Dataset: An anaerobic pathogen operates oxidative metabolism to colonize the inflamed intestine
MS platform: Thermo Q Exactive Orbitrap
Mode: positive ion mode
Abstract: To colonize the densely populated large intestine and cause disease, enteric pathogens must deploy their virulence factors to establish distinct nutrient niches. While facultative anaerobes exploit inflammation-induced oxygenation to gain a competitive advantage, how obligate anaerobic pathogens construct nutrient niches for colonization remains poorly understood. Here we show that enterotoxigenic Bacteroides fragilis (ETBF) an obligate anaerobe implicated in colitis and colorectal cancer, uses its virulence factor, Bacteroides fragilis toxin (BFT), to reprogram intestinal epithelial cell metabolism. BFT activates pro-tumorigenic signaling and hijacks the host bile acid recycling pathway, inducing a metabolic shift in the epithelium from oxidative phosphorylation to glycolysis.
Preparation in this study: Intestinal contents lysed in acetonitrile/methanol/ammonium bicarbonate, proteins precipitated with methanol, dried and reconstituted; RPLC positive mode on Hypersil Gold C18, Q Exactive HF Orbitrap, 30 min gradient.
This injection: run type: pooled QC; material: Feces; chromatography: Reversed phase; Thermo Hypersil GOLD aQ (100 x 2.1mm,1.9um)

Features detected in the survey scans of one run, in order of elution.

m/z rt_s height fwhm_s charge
378.081 85 7.0e5 2 -
419.214 85 7.0e5 2 -
333.177 85 6.6e5 2 -
287.124 85 6.6e5 2 -
235.119 85 2.9e6 2 -
288.119 85 1.2e6 3 -
178.600 85 8.1e5 2 -
234.473 85 7.2e5 2 -
319.161 85 7.2e5 3 -
206.103 85 7.0e5 2 -
617.241 85 7.0e5 2 -
331.234 85 4.5e6 3 1
458.188 85 3.2e6 3 1
359.156 85 2.1e6 3 -
176.055 85 9.3e5 3 -
112.050 85 8.5e5 3 -
283.129 85 2.2e6 2 -
515.210 85 1.8e6 2 1
208.635 85 1.6e6 3 -
130.050 86 4.9e6 1 -
173.116 86 2.6e6 2 -
170.081 86 2.4e6 3 -
226.129 86 1.3e6 2 -
184.061 86 3.6e6 2 1
158.093 86 3.0e6 2 1
345.224 86 1.2e6 2 -
154.050 86 8.7e5 2 -
232.141 86 6.7e5 2 -
215.103 86 2.4e6 3 1
162.095 86 1.0e6 2 -
264.098 86 7.3e5 2 -
246.145 86 2.5e6 4 -
238.155 86 2.3e6 2 1
541.273 86 1.4e6 2 1
86.035 86 9.7e5 2 -
183.095 87 1.2e6 2 -
365.182 87 1.9e6 2 1
136.062 87 1.8e6 2 -
186.124 87 1.8e6 2 -
309.167 87 1.1e6 3 -
267.145 87 1.0e6 3 -
174.076 87 9.3e5 4 -
375.235 87 8.9e5 3 1
188.128 87 8.3e5 2 -
84.045 87 7.2e5 5 -
256.093 87 1.7e6 3 -
188.121 87 1.6e6 2 2
245.160 87 1.4e6 2 1
189.115 87 1.3e6 2 2
231.145 87 1.1e6 3 -
131.064 87 9.5e5 2 -
216.098 87 7.3e5 2 -
560.231 87 7.2e5 3 -
156.077 87 1.1e6 2 -
184.108 87 8.8e5 2 -
317.218 88 2.9e6 3 1
291.155 88 2.2e6 3 1
110.060 88 2.1e6 1 -
204.087 88 1.3e6 2 -
201.627 88 1.2e6 2 -
195.129 88 1.1e6 3 2
219.134 88 3.4e6 3 1
236.113 88 2.5e6 3 1
148.097 88 1.6e6 3 -
160.108 88 9.0e5 2 -
259.140 88 7.3e5 3 -
162.076 88 1.7e6 3 -
341.145 88 1.3e6 3 1
243.637 88 1.1e6 2 2
324.130 88 7.1e5 3 -
180.124 88 4.0e6 2 2
180.136 88 3.7e6 2 2
110.060 88 3.7e6 1 1
269.149 88 3.3e6 2 1
359.240 88 3.1e6 2 1
362.086 88 2.5e6 2 1
346.124 88 1.8e6 6 1
359.265 88 1.2e6 2 1
203.139 88 1.1e6 3 -
417.186 88 9.9e5 2 -
402.246 88 8.8e5 3 -
362.155 88 7.4e5 3 -
334.113 88 7.0e5 5 -
147.594 89 3.0e6 3 -
195.123 89 1.5e6 3 2
292.129 89 1.3e6 2 1
120.081 89 8.7e5 3 -
294.181 89 3.8e6 2 1
186.118 89 1.3e6 3 2
123.044 89 4.3e6 1 1
289.150 89 2.6e6 2 1
389.239 89 1.9e6 2 1
374.119 89 1.8e6 3 1
172.060 89 1.7e6 3 -
212.103 89 1.2e6 2 1
212.053 89 1.1e6 2 -
148.060 89 9.6e5 4 -
288.192 89 8.8e5 3 -
147.044 89 2.4e6 3 1
91.055 89 1.6e6 3 -
